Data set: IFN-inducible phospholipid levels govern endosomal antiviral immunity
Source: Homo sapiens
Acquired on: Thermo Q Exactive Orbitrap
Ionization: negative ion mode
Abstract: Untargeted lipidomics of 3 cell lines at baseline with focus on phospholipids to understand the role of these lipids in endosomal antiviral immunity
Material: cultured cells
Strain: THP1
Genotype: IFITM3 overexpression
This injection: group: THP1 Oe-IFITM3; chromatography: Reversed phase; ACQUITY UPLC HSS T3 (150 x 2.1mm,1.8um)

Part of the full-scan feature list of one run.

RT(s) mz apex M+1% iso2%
605 164.895 6.3e3 - -
605 560.312 5.6e3 - -
606 415.323 8.6e4 27 72
606 845.536 3.1e4 40 -
606 697.493 1.8e4 - -
606 276.993 1.2e4 - -
606 1205.965 9.2e3 - -
606 805.506 7.2e3 - -
606 224.933 7.2e3 - -
606 180.879 6.9e3 - -
606 193.927 6.6e3 - -
606 615.541 6.5e3 - -
606 158.939 5.8e3 - -
607 983.552 1.7e4 - -
607 986.525 9.8e3 - -
607 535.388 8.6e3 - -
607 722.455 6.8e3 - -
607 161.894 5.3e3 - -
609 877.549 7.3e4 54 -
609 174.829 1.3e4 - -
609 579.217 1.6e4 - -
609 744.494 1.2e4 - -
609 829.491 1.2e4 - -
609 599.253 1.1e4 - -
609 219.978 8.4e3 - -
609 806.630 8.2e3 - -
609 243.197 5.2e3 - -
611 505.335 1.2e5 31 -
611 875.534 3.9e4 53 -
611 519.350 2.5e4 - -
611 767.491 2.4e4 53 -
611 543.361 2.2e4 - -
611 1280.002 1.5e4 - -
611 205.962 1.4e4 - -
611 250.146 1.2e4 - -
611 210.932 8.1e3 - -
611 270.976 7.4e3 - -
611 788.512 6.0e3 - -
611 631.350 5.7e3 - -
612 233.155 2.6e4 - -
612 150.001 2.5e4 - -
612 827.476 1.7e4 - -
612 174.002 1.3e4 - -
612 779.475 1.3e4 - -
612 475.177 1.1e4 - -
612 461.161 1.0e4 - -
612 159.893 9.7e3 - -
612 583.301 8.2e3 - -
612 257.177 7.5e3 - -
612 563.223 7.0e3 - -
612 325.152 6.4e3 - -
612 288.949 6.1e3 - -
612 698.443 6.1e3 - -
613 929.580 1.3e5 52 21
613 1479.989 1.0e4 - -
613 905.521 9.8e3 - -
613 371.156 9.5e3 - -
613 237.951 8.2e3 - -
613 451.309 8.1e3 - -
613 616.322 7.0e3 - -
613 171.066 6.9e3 - -
613 209.005 6.4e3 - -
613 253.182 6.4e3 - -
615 383.318 8.8e4 28 -
615 585.401 1.8e4 - -
615 527.293 1.3e4 - -
615 788.548 1.1e4 - -
615 1165.992 7.6e3 - -
615 651.342 7.2e3 - -
615 508.229 5.6e3 - -
616 793.506 7.8e4 56 -
616 805.491 3.4e4 43 -
616 344.981 8.9e3 - -
616 314.169 8.3e3 - -
616 281.213 7.7e3 - -
616 223.935 7.0e3 - -
616 387.116 6.7e3 - -
617 879.564 6.5e4 50 -
617 790.527 4.3e4 - -
617 804.544 2.6e4 - -
619 925.525 3.5e4 59 -
619 225.927 1.6e4 - -
619 988.539 1.2e4 - -
620 399.186 1.2e5 - -
620 433.256 1.1e5 23 -
620 329.271 9.5e4 - -
620 201.889 9.0e4 - -
620 459.228 8.8e4 50 36
620 495.306 8.0e4 45 24
620 170.833 7.5e4 - -
620 447.272 7.1e4 - -
620 367.227 7.1e4 - -
620 674.498 6.9e4 - -
620 381.242 6.1e4 - -
620 657.508 5.8e4 - -
620 419.241 5.8e4 - -
620 607.428 4.8e4 59 -
620 190.859 4.3e4 - -
620 683.479 4.2e4 - -
620 427.239 4.2e4 - -
